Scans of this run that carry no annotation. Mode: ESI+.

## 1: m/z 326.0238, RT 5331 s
mz,intensity
265.9954,100
266.9781,40
308.2818,17
265.2172,11
307.3348,9
309.2364,8
268.1110,6
233.2340,3
298.1640,3

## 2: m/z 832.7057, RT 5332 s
mz,intensity
183.9401,100
814.5969,15
773.5598,8
355.0590,7
815.8502,6
815.2094,6
772.5317,6
503.1541,5
576.1863,5
594.6139,5
185.0912,4
774.6360,4
715.8745,4

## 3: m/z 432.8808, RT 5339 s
mz,intensity
320.8645,100
322.8688,69
415.2863,23
318.9060,11
210.9633,8
208.9435,8
414.3937,5
375.0787,4
416.2987,3

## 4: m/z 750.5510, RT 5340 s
mz,intensity
184.0712,100
400.9923,30
185.0749,22
399.9916,14
398.9895,12
186.0753,10
387.2841,7
316.9001,6
361.2683,4

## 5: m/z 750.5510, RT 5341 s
mz,intensity
390.3577,100
732.3129,91
691.9749,72
364.3029,68
690.5286,55
692.9282,52
184.1402,49
733.0157,44
733.7040,29
665.3895,29
706.7076,27
707.5507,25
387.2972,25
715.6035,22
609.7003,20
576.6219,17
607.4321,15
663.5551,14
185.0838,13
361.3476,13
591.2099,13
599.3909,13
565.8278,13
575.6345,12
714.0895,11
688.4064,11
512.5699,11
563.4001,11
674.5024,11
708.4470,10
644.9504,10
633.8323,10
561.2631,9
689.5599,9
484.3138,9
511.4336,9

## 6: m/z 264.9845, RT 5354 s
mz,intensity
222.9740,100
264.9838,79
223.9754,32
221.9899,9
224.9761,6
247.9692,5

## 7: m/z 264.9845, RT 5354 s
mz,intensity
247.1841,100
207.1005,14
223.0906,14
248.0871,13
205.0242,13
181.0579,12
246.3102,11
229.1099,9
209.0949,8
219.0161,7
163.0758,6
221.1909,5
137.0172,5
236.1799,5
165.0574,4
233.0855,4
134.9477,4
200.9260,3
149.1758,3
222.2224,3
191.1244,3
111.0932,3

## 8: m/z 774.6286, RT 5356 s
mz,intensity
183.9637,100
756.7063,22
731.6124,10
757.5150,8
730.8920,6
729.8997,4
547.0250,4
620.2644,4
597.4841,4
714.0815,4
589.7172,3
591.7535,3

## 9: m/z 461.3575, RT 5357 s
mz,intensity
401.1894,100
443.3018,91
403.1791,91
452.3767,56
444.3551,36
303.1175,28
289.2271,22
155.1537,21
307.2078,19
405.4161,16
415.7842,15
419.2054,13
428.1609,10
343.3880,10
361.4099,9
425.1628,9
235.2536,8
404.2915,8
416.8702,8
423.2460,8
293.3461,7
355.2568,7
149.1450,6
385.4285,6
321.2608,6
420.1022,6
329.0937,6
384.7856,6
308.2559,5
373.7242,5
376.0723,5
437.2495,5
99.0907,5
267.2863,5
227.1793,5
362.4416,5

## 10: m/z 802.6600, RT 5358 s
mz,intensity
184.0504,100
802.6534,66
784.7985,32
743.8477,10
742.7898,6
760.4442,6
759.5565,6
546.5404,5
793.4221,5
558.4148,5
683.3899,5
698.4637,4
785.6447,4
602.6802,4
745.1816,4
710.3395,4
430.3276,3
508.5449,3
545.4586,3
629.6371,3

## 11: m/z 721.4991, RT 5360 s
mz,intensity
184.0067,100
721.4934,68
703.3077,43
661.4673,41
704.2517,22
663.1431,10
712.1857,9
595.4514,9
533.5680,9
660.6322,9
636.2543,8
185.0852,8
677.2213,8
601.5711,5
465.2465,5
705.3816,5
685.3407,5
310.1035,5
519.4646,5
442.8698,4
678.8726,4
623.5676,4
594.6475,4
689.4362,4
369.1315,4
446.1628,4
480.2485,4
665.3979,4
511.4020,4
563.5325,4
479.3955,4
662.2599,4
619.1569,3
553.0185,3
580.5601,3
504.5578,3

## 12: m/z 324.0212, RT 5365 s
mz,intensity
264.0895,100
264.9785,60
306.2056,25
307.0936,20
266.1269,17
305.2945,14
239.0552,6
281.8425,6
244.1049,4
179.1261,3
278.1825,3
262.2756,3

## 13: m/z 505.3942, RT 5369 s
mz,intensity
505.3955,100
487.4186,87
496.8580,51
497.5401,28
447.3084,27
488.3782,25
445.2316,22
469.4541,12
446.2332,12
474.9928,10
486.5175,9
417.1807,8
495.9917,8
462.3644,7
460.3976,7
389.1173,6
421.1012,6
470.3668,6
407.4485,5
431.2197,5
345.1769,5
405.2749,5
235.1468,5
221.0943,5
448.1590,5
489.3278,4
329.2738,4
386.4508,4
248.9403,4
393.3486,4
319.1249,4
461.3641,4
411.3000,4
467.9583,4
423.0885,4
455.2076,4

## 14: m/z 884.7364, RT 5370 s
mz,intensity
184.0031,100
866.3589,21
867.5117,12
824.3979,7
825.9114,6
799.1128,6
699.4481,4
826.8171,4
599.8344,4
628.2663,4
519.9163,3

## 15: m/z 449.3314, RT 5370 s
mz,intensity
266.9819,100
179.0252,80
207.9633,62
224.9741,60
265.9829,44
391.2312,38
137.9984,31
184.1859,30
209.2601,30
356.9359,29
170.0965,27
105.9553,27

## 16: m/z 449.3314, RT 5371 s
mz,intensity
431.3742,100
391.1359,51
389.1578,43
432.2928,32
141.1735,17
308.3052,17
406.1180,15
433.1612,11
405.2164,11
441.2236,10
295.2248,10
387.4688,9
440.0251,8
335.2135,8
179.1041,7
263.2301,7
390.2110,7
309.2465,7
364.2244,6
165.1201,6
413.4308,6
291.1941,6
223.1867,6
404.2885,6
375.4122,6
233.1442,5
381.4025,5
290.2288,5
407.2471,5
392.0682,5
323.3123,4
349.1787,4
219.1100,4
277.2711,4
143.1015,4
310.3779,4

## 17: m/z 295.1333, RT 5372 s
mz,intensity
277.1186,100
237.0070,27
207.0086,21
235.1369,18
249.1730,16
259.1545,12
278.1969,10
221.0976,8
179.1441,8
197.2039,7
239.1986,6
211.2290,6
253.0858,6
236.2206,6
234.1359,5
137.0720,5
267.1421,5
123.0339,4
203.2350,4
252.1295,4
181.1445,4
157.1853,4
159.1735,4
250.0480,3
143.0068,3
169.1400,3
185.1811,3

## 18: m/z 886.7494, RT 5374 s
mz,intensity
184.0685,100
867.9757,25
868.8287,22
827.1227,17
869.6399,17
851.0637,11
630.1699,10
703.7659,9
508.5313,9
846.8298,8
587.7192,7
843.7776,7
618.6837,6
768.3120,6
601.7637,5
743.6903,5
480.0764,5
503.1700,5
651.0023,5
830.3220,5
504.4608,5
837.9376,5
283.2438,4
776.8486,4
441.2787,4
784.2527,4
185.1099,4
798.5996,4
603.6379,4
640.3676,3
602.5507,3
854.2239,3
720.5981,3
855.0765,3
563.2557,3
747.5806,3

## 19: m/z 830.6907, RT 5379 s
mz,intensity
183.9955,100
812.6425,13
574.8411,8
689.7671,5
770.5287,4
573.3163,3
590.5338,3
574.1411,3

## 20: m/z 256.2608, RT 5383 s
mz,intensity
238.1797,100
239.1765,80
196.0988,24
214.1619,20
221.1713,16
198.1553,15
220.1995,15
223.9932,14
200.1679,9
127.0494,8
228.1226,8
213.1075,7
179.2169,5
152.1588,5
181.1315,4
124.0253,4
140.1803,4
209.9330,4
156.0457,3

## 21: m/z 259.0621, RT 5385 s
mz,intensity
241.1010,100
242.1596,33
157.0318,27
217.0854,24
198.2127,18
201.0544,18
240.1885,17
199.9984,16
213.1356,16
185.0811,15
175.1289,14
192.8788,14
216.0989,11
203.2225,11
226.2530,10
147.0980,9
227.1329,9
171.0002,9
218.0165,9
161.0164,8
199.0929,8
90.0220,7
121.0763,7
137.0403,7
115.1049,6
249.9499,6
185.8106,6
183.0375,6
133.0732,5
201.8416,5
245.0386,5
135.1052,5
180.1001,5
197.0146,5
223.8464,5
177.0199,4

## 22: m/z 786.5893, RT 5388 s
mz,intensity
184.0773,100
768.5497,36
726.5140,14
728.3688,10
743.4871,8
727.5952,8
769.7455,8
523.4972,7
750.5631,5
759.2822,5
270.0267,4
755.5238,4
756.8435,4
701.6022,4
765.2382,4
421.4864,3
339.0921,3
600.5172,3

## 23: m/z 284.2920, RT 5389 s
mz,intensity
267.2279,100
266.1849,97
224.0673,52
242.1023,28
248.2621,24
178.1022,20
256.1310,16
243.1774,15
226.1643,15
223.0927,15
206.1630,14
222.2308,14
241.0320,11
89.0851,10
225.2005,10
210.1659,10
197.9784,10
171.0944,9
85.1068,9
231.1599,8
153.1502,8
213.0175,6
149.1654,5
238.1540,5
229.0489,5
165.1233,4
83.1000,4
102.0539,4
150.9450,4
254.3125,3

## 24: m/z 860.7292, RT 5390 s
mz,intensity
184.0403,100
843.7107,44
842.7299,42
801.7483,18
185.0269,13
773.6007,12
824.4778,12
760.5840,10
802.5762,8
577.4895,7
763.8717,7
478.3527,6
604.4175,5
578.3469,5
716.2620,5
603.5938,5
777.4447,5
775.8505,4
368.2498,4
814.1708,4
589.6227,4
719.7820,4
601.6118,4
646.6100,4
595.2704,4
504.3361,4
757.0460,4
762.7150,4
186.0315,3
605.4564,3
611.4174,3
585.6359,3
409.5030,3
477.4413,3
780.0411,3
675.6207,3

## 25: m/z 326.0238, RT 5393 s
mz,intensity
266.0096,100
266.9757,37
308.2502,14
265.1349,7
307.2821,7
309.2223,6
233.2887,4

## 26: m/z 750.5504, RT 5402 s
mz,intensity
184.0710,100
400.9923,27
185.0746,23
398.9908,13
186.0759,8
399.9919,8
387.2855,6
361.2710,3
316.9019,3
207.9641,3

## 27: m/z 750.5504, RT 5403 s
mz,intensity
732.6332,100
390.3644,88
692.1832,82
733.5112,79
184.0904,72
387.3507,65
693.0424,64
364.3649,54
707.5922,52
731.7117,39
690.2297,36
741.7812,31
691.2706,30
591.1555,26
652.1426,26
665.4729,23
689.3894,22
609.9207,21
715.5154,19
185.0269,19
494.4304,18
676.4646,15
706.3669,15
371.3495,15
566.5927,14
393.3597,13
663.5750,11
645.7364,11
718.5450,10
661.6022,10
714.6863,10
541.9426,10
638.5615,9
164.0581,9
207.0773,9
412.2205,9

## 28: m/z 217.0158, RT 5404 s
mz,intensity
199.1602,100
155.0701,82
157.0439,79
173.0570,57
158.0922,30
170.9362,16
200.1028,15
133.0387,15
147.1263,15
71.0830,13
180.9872,9
176.0526,7
135.1206,6
160.9372,5
128.9471,5
60.0712,3
132.0068,3

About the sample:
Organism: Homo sapiens
Instrument: LTQ Orbitrap Velos
Extract: MPLEx chloroform/methanol, organic phase (lipids)
Time: 12 h
Method: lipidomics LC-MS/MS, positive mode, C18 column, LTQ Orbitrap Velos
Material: cultured lung cells, lipid extract
Strain: Calu-3
Treatment: pandemic H1N1 influenza virus (Cal04)
Dataset: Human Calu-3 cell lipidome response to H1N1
